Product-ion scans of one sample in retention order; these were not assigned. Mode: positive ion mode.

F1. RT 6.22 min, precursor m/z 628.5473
237.214 (8), 311.260 (53), 313.277 (5), 337.280 (7), 339.286 (70), 339.302 (34), 341.308 (8), 393.286 (4), 499.230 (4), 555.290 (9), 555.338 (13), 575.509 (100), 593.515 (81), 611.347 (7), 611.394 (4), 611.518 (30)

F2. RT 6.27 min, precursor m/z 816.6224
184.073 (13), 631.552 (11), 675.521 (9), 758.565 (100)

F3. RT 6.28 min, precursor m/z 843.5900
184.073 (18), 341.306 (7), 627.530 (90), 702.561 (4), 758.568 (9), 759.573 (6), 760.569 (20), 760.595 (6), 784.570 (9), 785.588 (100), 826.558 (14)

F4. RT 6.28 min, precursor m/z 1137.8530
184.073 (8), 746.571 (6), 747.581 (4), 758.567 (100), 759.573 (43), 760.597 (5), 770.596 (3)

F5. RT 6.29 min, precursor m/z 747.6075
125.000 (6), 184.073 (100), 185.076 (35), 745.175 (8)

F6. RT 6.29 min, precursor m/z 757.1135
124.998 (3), 184.074 (100), 185.077 (7), 478.329 (5), 575.524 (4), 695.463 (6), 732.559 (3), 733.547 (7), 733.573 (5), 746.560 (6), 754.524 (5), 754.541 (10), 755.536 (8)

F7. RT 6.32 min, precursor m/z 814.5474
629.547 (100), 673.514 (20), 814.552 (100)

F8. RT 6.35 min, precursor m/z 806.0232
184.074 (45), 185.078 (4), 601.517 (5), 623.494 (19), 623.524 (6), 649.518 (27), 746.549 (5), 746.563 (4), 747.489 (29), 747.566 (100), 748.568 (16), 784.559 (13), 784.593 (3), 784.615 (9), 785.568 (10), 785.591 (17), 786.610 (22)

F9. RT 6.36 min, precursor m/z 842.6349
184.072 (11), 784.581 (100), 842.634 (21)

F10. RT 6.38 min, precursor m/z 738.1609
164.005 (18), 184.073 (21), 185.075 (9), 186.081 (9), 313.274 (3), 575.481 (13), 575.494 (5), 575.514 (16), 597.482 (100), 599.483 (7), 679.463 (5), 695.416 (10), 695.452 (15), 695.479 (27)

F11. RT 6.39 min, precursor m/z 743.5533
184.072 (16), 314.276 (4), 315.281 (4), 600.504 (21), 601.508 (24), 602.513 (100)

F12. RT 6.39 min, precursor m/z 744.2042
124.998 (3), 184.073 (56), 185.076 (7), 313.272 (16), 314.263 (3), 315.286 (6), 547.477 (5), 549.469 (4), 575.502 (16), 600.495 (4), 600.522 (4), 601.498 (17), 601.529 (11), 602.507 (43), 602.535 (15), 603.521 (100)

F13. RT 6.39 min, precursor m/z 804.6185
184.073 (22), 649.520 (9), 746.567 (100)

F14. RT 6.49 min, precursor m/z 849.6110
184.074 (4), 339.290 (6), 625.512 (100), 734.568 (29), 748.524 (10), 849.607 (44)

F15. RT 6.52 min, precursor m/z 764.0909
184.072 (17), 185.073 (3), 185.084 (5), 214.080 (5), 478.348 (3), 551.519 (5), 579.535 (44), 601.512 (6), 623.497 (100), 625.507 (13), 721.472 (9), 721.499 (6), 734.573 (38)

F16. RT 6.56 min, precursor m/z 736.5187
125.000 (3), 184.073 (100), 185.076 (42), 186.077 (19), 734.223 (6)

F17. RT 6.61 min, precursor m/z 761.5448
86.098 (4), 125.000 (10), 184.073 (100), 184.857 (6), 184.961 (6), 185.075 (37), 496.340 (3), 497.343 (4), 578.520 (3), 759.158 (23)

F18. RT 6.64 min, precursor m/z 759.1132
184.073 (100), 185.076 (8)

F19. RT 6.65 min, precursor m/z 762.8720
86.098 (3), 125.000 (8), 184.073 (100), 185.076 (56), 186.078 (33), 760.156 (12)

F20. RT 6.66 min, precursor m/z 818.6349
184.073 (10), 677.548 (4), 760.581 (100), 818.632 (23)

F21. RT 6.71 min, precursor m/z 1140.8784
184.081 (4), 734.548 (8), 734.571 (10), 760.588 (100), 761.556 (5), 761.580 (23), 761.604 (21), 786.595 (37), 787.578 (6), 810.595 (61)

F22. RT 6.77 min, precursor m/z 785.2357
184.073 (100), 185.076 (11), 783.565 (4)

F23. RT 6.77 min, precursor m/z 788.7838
86.098 (3), 125.000 (8), 184.072 (100), 185.075 (55), 186.077 (32), 523.358 (3), 524.360 (3), 786.086 (14)

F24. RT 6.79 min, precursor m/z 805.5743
184.070 (1), 184.083 (1), 363.181 (1), 445.275 (3), 504.346 (20), 577.513 (13), 603.522 (2), 603.539 (4), 619.556 (1), 620.557 (2), 620.582 (2), 664.420 (1), 664.455 (4), 664.542 (3), 666.277 (1), 718.540 (11), 760.596 (1), 765.466 (1), 786.583 (1), 786.611 (1), 805.571 (100)

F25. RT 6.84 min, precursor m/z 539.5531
252.268 (4), 253.271 (4), 264.268 (42), 265.272 (48), 282.277 (6), 283.282 (7), 491.499 (4), 503.499 (13), 521.510 (100)

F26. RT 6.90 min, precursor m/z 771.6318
184.072 (7), 340.294 (4), 341.297 (4), 628.536 (25), 629.538 (21), 630.543 (100)

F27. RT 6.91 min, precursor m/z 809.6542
184.072 (26), 626.515 (2), 750.516 (2), 809.649 (100)

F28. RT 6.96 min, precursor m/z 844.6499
184.072 (11), 703.557 (6), 786.596 (100)

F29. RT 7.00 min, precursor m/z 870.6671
184.073 (10), 812.614 (100), 870.661 (26)

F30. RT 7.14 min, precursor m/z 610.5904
311.259 (17), 312.263 (28), 313.266 (20), 337.273 (11), 338.276 (23), 339.284 (22), 340.291 (5), 574.491 (3), 575.490 (100), 593.505 (25)

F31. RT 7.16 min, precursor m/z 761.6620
184.073 (100), 185.076 (19), 186.078 (3), 620.560 (5)

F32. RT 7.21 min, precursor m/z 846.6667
184.073 (10), 788.613 (100), 846.664 (23)

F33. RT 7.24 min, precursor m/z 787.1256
125.000 (3), 184.073 (100), 185.076 (11)

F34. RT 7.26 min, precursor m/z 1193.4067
184.074 (6), 627.534 (3), 751.518 (7), 788.613 (88), 789.615 (7), 810.595 (100), 811.590 (7), 1193.401 (48)

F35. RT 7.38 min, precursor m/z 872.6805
184.072 (10), 814.628 (100), 872.682 (23)

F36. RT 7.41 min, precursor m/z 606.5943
205.036 (9), 213.165 (9), 215.146 (13), 216.143 (12), 223.051 (46), 224.051 (12), 241.062 (14), 242.068 (11), 243.173 (10), 265.258 (12), 271.206 (30), 272.207 (35), 279.115 (100), 280.116 (92), 297.126 (21), 313.274 (9), 335.178 (51), 336.182 (78), 339.304 (8), 344.085 (11), 361.088 (9), 437.123 (15), 494.192 (30), 550.256 (40), 571.468 (13), 589.474 (15), 604.378 (16), 604.617 (8)

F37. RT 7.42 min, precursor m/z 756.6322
184.073 (6), 236.235 (21), 264.268 (7), 483.363 (4), 558.558 (15), 560.576 (3), 576.567 (53), 594.581 (8), 605.551 (4), 615.536 (18), 721.602 (5), 738.622 (100), 756.624 (53)

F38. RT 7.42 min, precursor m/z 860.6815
184.073 (10), 677.545 (4), 802.627 (100)

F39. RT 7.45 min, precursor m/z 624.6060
59.064 (15), 236.242 (3), 311.255 (4), 312.260 (10), 313.266 (7), 324.259 (5), 325.270 (14), 326.277 (14), 327.285 (7), 337.268 (5), 338.280 (10), 339.288 (12), 340.289 (6), 340.307 (3), 341.291 (7), 352.285 (6), 352.306 (4), 353.273 (13), 353.302 (3), 365.320 (4), 367.309 (3), 548.528 (5), 588.498 (4), 589.510 (81), 606.567 (6), 607.410 (3), 607.518 (22), 624.603 (100)

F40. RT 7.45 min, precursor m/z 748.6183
184.073 (22), 605.548 (3), 606.552 (5), 607.556 (38), 748.611 (100)

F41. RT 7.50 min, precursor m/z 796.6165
184.074 (5), 369.337 (11), 655.565 (100)

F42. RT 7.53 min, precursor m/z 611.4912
311.257 (55), 312.261 (54), 339.288 (56), 340.292 (60), 575.502 (8), 576.504 (100), 594.516 (17)

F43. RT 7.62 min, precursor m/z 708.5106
439.192 (2), 495.263 (14), 551.329 (14), 565.567 (2), 567.563 (9), 607.397 (26), 663.450 (49), 708.510 (100)

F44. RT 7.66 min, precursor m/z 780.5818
118.125 (1), 271.238 (1), 320.329 (2), 333.315 (1), 361.279 (1), 363.288 (14), 389.303 (5), 392.290 (3), 418.306 (11), 446.338 (1), 486.280 (1), 486.309 (2), 492.356 (1), 524.401 (1), 597.480 (1), 639.570 (8), 639.602 (1), 721.474 (2), 745.628 (1), 762.569 (1), 780.582 (100)

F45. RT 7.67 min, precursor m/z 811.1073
146.984 (4), 184.075 (45), 510.389 (3), 605.512 (4), 626.581 (18), 627.517 (10), 627.590 (85), 628.542 (10), 628.576 (12), 630.619 (5), 648.640 (13), 649.656 (6), 669.554 (8), 669.579 (13), 669.610 (4), 670.566 (4), 750.579 (12), 751.488 (4), 751.585 (100), 752.534 (7), 752.593 (6), 786.591 (4), 792.679 (4)

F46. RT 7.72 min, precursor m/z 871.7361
184.073 (16), 813.680 (100), 871.726 (23)

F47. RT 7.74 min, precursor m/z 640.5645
265.248 (3), 312.259 (3), 313.269 (3), 314.275 (3), 337.277 (5), 338.275 (6), 339.284 (15), 340.292 (23), 341.293 (28), 342.298 (27), 343.301 (11), 367.301 (5), 368.316 (4), 603.502 (5), 603.522 (4), 603.543 (7), 604.527 (7), 605.529 (78), 622.590 (9), 622.613 (5), 623.533 (18), 640.570 (100)

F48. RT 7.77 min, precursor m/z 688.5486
111.119 (3), 149.023 (20), 265.252 (5), 283.266 (4), 287.236 (3), 313.274 (5), 314.274 (3), 315.282 (4), 339.289 (3), 340.297 (7), 362.280 (3), 365.299 (11), 366.307 (13), 367.312 (9), 389.275 (5), 393.370 (11), 541.383 (4), 653.539 (24), 671.534 (100)

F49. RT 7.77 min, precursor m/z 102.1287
58.068 (3), 60.047 (65), 60.084 (24), 102.129 (100)

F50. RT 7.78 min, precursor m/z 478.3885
88.114 (94), 461.268 (8), 478.383 (100)

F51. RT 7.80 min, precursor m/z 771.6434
341.300 (6), 342.308 (3), 470.367 (5), 612.609 (6), 628.529 (4), 629.548 (8), 630.552 (100), 630.616 (15), 712.519 (5), 736.601 (4), 753.621 (5), 771.640 (43)

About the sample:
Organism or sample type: Homo sapiens
Sample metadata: medium: delipidated serum DMEM; treatment: BSA-oleic acid; material: cells; genotype: empty vector; method: positive mode QTOF; strain: HuH-7_Lok; time: 24 hours; dose: 200 uM
Dataset: Metabolomics Workbench ST000680 - GNPS - Functional genomics study on Non Alcoholic fatty liver disease (NAFLD) - part III
